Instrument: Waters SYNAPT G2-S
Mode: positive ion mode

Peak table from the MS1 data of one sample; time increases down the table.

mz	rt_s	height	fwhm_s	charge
181.073	18	4.0e2	29	-
255.877	19	4.7e2	13	-
244.917	19	1.1e2	14	-
211.925	27	1.8e2	17	-
143.042	40	2.7e3	12	-
126.103	40	1.8e3	29	-
164.921	43	3.3e3	33	-
244.079	43	3.3e3	12	-
109.076	43	3.1e3	33	-
124.087	43	2.9e3	16	-
335.095	43	2.3e3	20	-
123.056	47	3.5e3	12	-
169.060	47	3.0e3	24	-
155.082	47	2.9e3	16	-
154.049	47	2.8e3	12	-
125.071	47	2.8e3	16	-
248.113	47	2.6e3	12	-
195.075	47	2.5e3	20	-
129.066	47	2.4e3	29	-
110.072	47	2.3e3	29	-
258.980	47	2.2e3	29	-
204.086	52	2.9e3	13	-
176.067	52	1.9e3	20	-
287.067	52	1.2e3	20	-
147.003	52	4.3e2	20	-
469.104	55	3.6e3	21	-
226.069	55	2.9e3	20	-
451.006	55	2.7e3	17	-
273.975	55	1.8e3	16	-
187.108	55	1.7e3	17	-
255.095	55	1.6e3	21	-
165.066	55	1.5e3	23	-
198.037	55	1.4e3	17	-
313.119	55	1.4e3	20	-
418.131	55	1.4e3	16	-
145.062	55	6.6e2	25	-
182.067	60	3.7e3	16	-
110.035	60	3.5e3	25	-
248.148	60	3.2e3	25	-
297.107	60	3.2e3	23	-
364.062	60	2.4e3	16	-
173.056	60	2.3e3	16	-
334.098	60	1.7e3	17	-
250.038	60	1.6e3	25	-
197.005	60	1.4e3	23	-
246.040	60	1.3e3	21	-
284.073	60	9.6e2	33	-
340.102	60	8.7e2	20	-
138.065	60	5.9e2	28	-
139.003	64	3.2e3	20	-
238.093	64	2.6e3	12	-
224.066	64	2.5e3	16	-
258.061	64	2.5e3	23	-
224.053	64	2.3e3	16	-
276.071	64	2.2e3	20	-
227.102	64	1.9e3	23	-
241.093	64	1.5e3	16	-
256.118	64	1.0e3	16	-
287.102	64	5.7e2	16	-
349.139	68	3.7e3	15	-
303.069	68	3.0e3	15	-
143.034	68	2.9e3	15	-
213.123	68	2.7e3	36	-
354.128	68	2.6e3	20	-
268.969	68	2.5e3	15	-
383.093	68	2.4e3	15	-
271.139	68	2.2e3	20	-
199.108	68	2.0e3	20	-
203.049	68	1.8e3	20	-
188.092	68	1.7e3	20	-
220.118	68	1.5e3	20	-
275.124	68	1.5e3	28	-
308.085	68	1.4e3	23	-
376.111	68	1.3e3	15	-
328.186	68	1.3e3	25	-
202.086	68	1.1e3	16	-
176.044	68	6.8e2	15	-
225.087	68	5.7e2	36	-
316.102	68	4.2e2	25	-
198.074	72	3.3e3	16	-
228.084	72	3.3e3	33	-
310.101	72	3.2e3	16	-
325.052	72	3.0e3	20	1
157.072	72	2.9e3	16	-
230.081	72	2.6e3	20	-
350.123	72	2.6e3	15	-
281.075	72	2.4e3	16	-
227.139	72	2.4e3	16	-
314.085	72	2.3e3	16	-
270.109	72	2.2e3	12	-
229.097	72	2.1e3	15	-
405.105	72	1.9e3	15	-
195.111	72	1.8e3	23	-
194.118	72	1.5e3	20	-
369.058	72	1.5e3	15	-
312.062	72	1.4e3	15	-
185.103	72	1.3e3	20	-
208.063	72	1.2e3	28	-
309.000	72	1.1e3	25	-
269.160	72	1.1e3	12	-
